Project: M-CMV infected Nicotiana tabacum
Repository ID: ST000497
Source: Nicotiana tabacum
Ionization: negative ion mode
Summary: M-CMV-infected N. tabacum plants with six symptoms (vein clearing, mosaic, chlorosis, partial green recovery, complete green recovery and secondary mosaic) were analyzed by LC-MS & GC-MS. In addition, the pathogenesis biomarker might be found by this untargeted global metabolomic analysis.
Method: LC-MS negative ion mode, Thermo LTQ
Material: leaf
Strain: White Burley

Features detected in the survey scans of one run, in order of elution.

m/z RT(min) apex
853.7 6.03 1.3e3
278.4 6.03 1.3e3
642.1 6.03 1.1e3
980.4 6.03 1.1e3
411.6 6.04 3.7e3
395.2 6.04 3.5e3
969.5 6.04 2.7e3
797.4 6.04 2.4e3
928.8 6.04 2.1e3
529.5 6.04 1.5e3
567.5 6.04 1.4e3
750.6 6.04 1.0e3
355.3 6.05 2.2e3
799.6 6.05 1.6e3
951.5 6.05 1.4e3
664.0 6.05 1.1e3
831.1 6.06 6.6e3
779.4 6.06 6.1e3
943.0 6.06 2.8e3
804.7 6.06 2.7e3
703.6 6.06 2.2e3
441.6 6.06 1.9e3
702.7 6.06 1.7e3
237.1 6.06 1.5e3
856.7 6.06 1.4e3
206.0 6.06 8.4e2
505.5 6.06 3.2e3
847.6 6.06 3.2e3
298.4 6.06 2.6e3
182.2 6.06 2.2e3
188.2 6.06 2.0e3
781.1 6.06 1.9e3
920.9 6.06 1.8e3
545.7 6.06 1.5e3
587.7 6.06 1.5e3
953.6 6.06 1.3e3
865.6 6.06 9.4e2
426.5 6.06 9.1e2
407.7 6.07 4.1e3
394.3 6.07 3.7e3
655.0 6.07 3.5e3
926.7 6.07 3.0e3
862.2 6.07 1.9e3
543.1 6.07 1.5e3
740.8 6.07 1.4e3
705.4 6.07 1.3e3
778.7 6.08 6.0e3
633.0 6.08 2.9e3
485.2 6.08 2.8e3
901.6 6.08 2.3e3
474.7 6.08 2.1e3
816.8 6.08 1.8e3
806.8 6.08 1.8e3
421.4 6.08 1.6e3
240.2 6.08 1.1e3
955.4 6.09 5.0e3
807.7 6.09 4.6e3
460.6 6.09 4.0e3
888.8 6.09 3.5e3
341.4 6.09 2.3e3
681.7 6.09 1.7e3
714.9 6.09 1.5e3
965.0 6.09 1.4e3
307.2 6.09 1.1e3
663.7 6.09 1.1e3
643.0 6.09 1.1e3
421.8 6.09 9.2e2
846.8 6.09 4.4e3
710.6 6.09 4.4e3
476.5 6.09 3.8e3
970.7 6.09 3.1e3
667.8 6.09 2.9e3
860.8 6.09 2.8e3
228.5 6.09 2.5e3
968.6 6.09 2.4e3
175.1 6.09 2.4e3
462.6 6.09 2.0e3
665.9 6.09 1.9e3
685.8 6.09 1.7e3
911.4 6.09 1.7e3
547.6 6.09 1.7e3
209.1 6.09 1.6e3
758.0 6.09 1.5e3
497.4 6.09 1.4e3
811.4 6.09 1.1e3
429.2 6.10 3.6e3
353.6 6.10 3.3e3
364.5 6.10 2.7e3
800.7 6.10 2.2e3
535.5 6.10 1.9e3
439.9 6.10 1.9e3
782.9 6.10 1.8e3
811.8 6.10 1.7e3
267.3 6.10 1.7e3
553.5 6.10 1.5e3
523.4 6.10 1.3e3
848.6 6.10 1.2e3
515.4 6.10 1.2e3
416.3 6.10 1.2e3
779.5 6.11 5.5e3
395.6 6.11 2.8e3
90.1 6.11 2.4e3
477.6 6.11 2.2e3
642.6 6.11 1.8e3
798.8 6.11 1.7e3
609.6 6.11 1.7e3
827.7 6.11 1.5e3
585.7 6.11 1.2e3
423.5 6.11 5.9e3
277.4 6.11 5.0e3
803.7 6.11 2.5e3
452.7 6.11 2.3e3
509.5 6.11 2.0e3
271.3 6.11 1.8e3
658.7 6.11 1.7e3
457.0 6.11 1.4e3
342.5 6.11 1.2e3
662.8 6.12 3.0e3
891.6 6.12 2.7e3
890.1 6.12 2.3e3
757.5 6.12 2.0e3
809.6 6.12 1.9e3
508.7 6.12 1.9e3
597.5 6.12 1.5e3
921.7 6.12 1.3e3
259.3 6.12 1.2e3
426.4 6.12 9.6e2
356.4 6.13 3.4e3
367.5 6.13 3.2e3
641.7 6.13 2.6e3
889.2 6.13 2.5e3
639.6 6.13 2.2e3
736.5 6.13 2.2e3
919.8 6.13 1.6e3
927.7 6.13 1.6e3
409.5 6.14 5.0e3
113.0 6.14 4.1e3
891.3 6.14 3.1e3
768.7 6.14 2.2e3
354.7 6.14 2.0e3
521.7 6.14 2.0e3
396.2 6.14 1.8e3
282.7 6.15 3.9e3
780.5 6.15 2.9e3
507.8 6.15 2.5e3
389.2 6.15 2.5e3
860.0 6.15 2.4e3
391.3 6.15 1.9e3
664.9 6.15 1.7e3
915.6 6.15 1.7e3
715.7 6.15 1.7e3
244.2 6.15 1.6e3
974.6 6.15 1.3e3
913.5 6.15 1.2e3
203.1 6.15 1.0e3
956.8 6.15 9.4e2
982.6 6.15 8.6e2
776.9 6.15 4.9e3
505.9 6.15 4.3e3
755.8 6.15 2.1e3
233.2 6.15 1.5e3
668.5 6.15 1.5e3
493.5 6.15 1.4e3
140.2 6.15 1.4e3
705.6 6.15 1.3e3
542.2 6.15 1.2e3
684.7 6.15 1.2e3
324.5 6.15 1.2e3
220.2 6.15 1.1e3
957.8 6.15 1.0e3
110.0 6.15 9.9e2
805.4 6.16 6.9e3
859.6 6.16 2.5e3
980.6 6.16 1.9e3
852.1 6.16 1.8e3
443.3 6.16 1.7e3
623.7 6.16 1.6e3
657.4 6.16 1.6e3
587.6 6.16 1.6e3
463.7 6.16 1.5e3
209.2 6.16 1.3e3
156.0 6.16 1.2e3
416.5 6.16 1.2e3
738.7 6.16 1.0e3
505.4 6.17 3.1e3
888.2 6.17 3.0e3
96.2 6.17 2.8e3
634.1 6.17 2.8e3
707.7 6.17 2.0e3
918.9 6.17 1.3e3
479.5 6.17 1.0e3
731.7 6.17 5.9e3
652.9 6.17 2.6e3
85.0 6.17 2.0e3
323.4 6.17 2.0e3
383.4 6.17 2.0e3
902.5 6.17 1.8e3
315.3 6.17 1.1e3
935.4 6.18 5.5e3
711.6 6.18 3.2e3
902.0 6.18 2.4e3
683.6 6.18 1.9e3
731.1 6.18 1.9e3
541.8 6.18 1.4e3
278.8 6.18 1.2e3
981.8 6.18 9.2e2
893.6 6.18 8.7e2
355.9 6.19 6.8e3
797.7 6.19 2.2e3
265.2 6.19 2.1e3
914.7 6.19 1.6e3
904.0 6.19 1.2e3
340.5 6.19 1.1e3
543.4 6.19 1.0e3
160.2 6.20 3.4e3
337.5 6.20 2.3e3
689.6 6.20 2.0e3
338.7 6.20 1.3e3
685.0 6.20 8.2e2
398.8 6.21 5.4e3
900.7 6.21 3.1e3
420.8 6.21 2.5e3
750.8 6.21 2.2e3
664.5 6.21 1.6e3
878.7 6.21 1.2e3
749.8 6.21 1.1e3
953.9 6.21 8.6e2
890.2 6.21 6.8e3
937.5 6.21 6.8e3
779.3 6.21 6.5e3
829.7 6.21 4.6e3
355.1 6.21 3.2e3
388.9 6.21 3.2e3
709.8 6.21 2.6e3
98.3 6.21 2.5e3
810.8 6.21 2.5e3
651.8 6.21 2.2e3
803.0 6.21 2.1e3
195.1 6.21 1.8e3
605.5 6.21 1.7e3
932.6 6.21 1.5e3
691.8 6.21 1.3e3
655.9 6.21 1.2e3
964.7 6.21 1.2e3
516.0 6.21 9.3e2
619.4 6.21 8.9e2
674.8 6.22 7.1e3
325.4 6.22 6.3e3
643.1 6.22 6.3e3
861.4 6.22 6.1e3
153.1 6.22 5.8e3
144.2 6.22 5.7e3
676.0 6.22 5.5e3
369.5 6.22 5.1e3
326.5 6.22 4.9e3
922.8 6.22 3.8e3
795.7 6.22 3.7e3
433.5 6.22 3.6e3
773.1 6.22 3.3e3
386.8 6.22 3.3e3
733.7 6.22 2.6e3
944.6 6.22 2.4e3
903.1 6.22 2.3e3
226.3 6.22 2.2e3
747.6 6.22 2.0e3
449.6 6.22 1.7e3
154.1 6.22 1.6e3
439.5 6.22 1.5e3
466.4 6.22 1.5e3
501.6 6.22 1.5e3
969.3 6.22 1.4e3
110.1 6.22 1.2e3
808.9 6.22 8.4e2
653.6 6.22 8.0e2
392.8 6.23 6.2e3
349.4 6.23 3.9e3
846.8 6.23 3.9e3
368.7 6.23 3.5e3
848.9 6.23 2.4e3
778.5 6.23 2.1e3
584.9 6.23 2.1e3
413.1 6.23 1.9e3
552.7 6.23 1.3e3
221.1 6.23 1.3e3
999.5 6.23 1.0e3
506.7 6.23 5.0e3
456.5 6.23 2.9e3
625.0 6.23 2.1e3
737.7 6.23 2.1e3
703.7 6.23 2.0e3
913.6 6.23 1.9e3
521.4 6.23 1.8e3
596.6 6.23 1.7e3
958.7 6.23 1.5e3
600.5 6.23 1.4e3
850.6 6.23 1.2e3
285.4 6.23 1.1e3
933.6 6.23 9.1e2
323.6 6.23 8.0e2
936.5 6.24 4.5e3
912.6 6.24 1.9e3
899.8 6.24 1.9e3
748.9 6.24 1.6e3
713.6 6.24 1.5e3
217.2 6.24 1.4e3
982.6 6.24 9.7e2
859.0 6.24 8.2e2
753.5 6.25 2.9e3
787.7 6.25 2.9e3
837.6 6.25 2.3e3
505.1 6.25 1.5e3
534.9 6.25 1.4e3
353.4 6.25 1.3e3
355.4 6.25 1.3e3
839.4 6.25 1.1e3
846.0 6.25 1.0e3
771.6 6.25 1.0e3
203.0 6.25 9.2e2
160.2 6.26 2.5e3
920.7 6.26 1.8e3
271.3 6.26 1.6e3
965.5 6.26 1.3e3
963.6 6.26 1.1e3
305.2 6.26 9.6e2
278.4 6.26 9.1e2
208.1 6.26 8.9e2
264.5 6.26 1.7e3
668.7 6.26 7.7e2
228.8 6.27 7.1e3
243.0 6.27 4.2e3
455.7 6.27 1.1e3
513.6 6.27 7.4e2
502.7 6.27 7.4e2
279.2 6.28 1.8e3
286.8 6.28 1.2e3
440.7 6.29 2.9e3
401.9 6.29 1.2e3
773.3 6.29 1.1e3
244.9 6.29 1.1e3
250.8 6.30 4.6e3
356.4 6.30 3.0e3
96.0 6.30 1.4e3
384.7 6.30 1.1e3
194.1 6.30 9.2e2
454.7 6.30 7.4e2
484.6 6.30 1.3e3
416.7 6.30 1.1e3
194.9 6.30 9.8e2
235.1 6.30 9.7e2
390.2 6.30 9.3e2
303.8 6.30 7.8e2
334.7 6.31 3.6e3
272.4 6.31 1.8e3
524.3 6.31 9.3e2
430.9 6.31 8.5e2
436.9 6.31 8.0e2
272.8 6.32 1.4e3
230.0 6.32 8.7e2
500.7 6.32 8.7e2
517.0 6.32 8.0e2
378.6 6.33 1.3e3
244.0 6.33 1.2e3
257.1 6.33 7.4e2
312.6 6.34 1.4e3
206.2 6.34 1.2e3
364.7 6.34 9.9e2
270.2 6.34 7.9e2
298.3 6.34 7.4e2
428.6 6.34 9.3e2
350.8 6.34 8.2e2
434.5 6.35 9.3e2
350.5 6.35 8.8e2
440.1 6.35 8.3e2
282.3 6.35 7.9e2
207.0 6.36 1.4e3
249.1 6.36 1.2e3
261.2 6.36 8.0e2
134.0 6.37 4.4e3
417.1 6.37 8.9e2
402.0 6.37 8.0e2
418.8 6.37 7.9e2
160.2 6.38 2.6e3
220.2 6.38 1.1e3
266.9 6.38 1.1e3
315.0 6.38 1.0e3
368.4 6.38 8.9e2
388.8 6.38 7.7e2
224.1 6.38 7.5e2
164.0 6.39 7.2e3
146.0 6.39 6.2e3
144.1 6.39 5.9e3
390.9 6.39 8.4e2
250.2 6.41 2.2e3
193.0 6.41 1.4e3
247.0 6.43 8.2e2
327.2 6.44 9.1e2
81.0 6.46 6.7e3
222.3 6.46 1.4e3
239.0 6.47 1.3e3
212.0 6.48 9.1e2
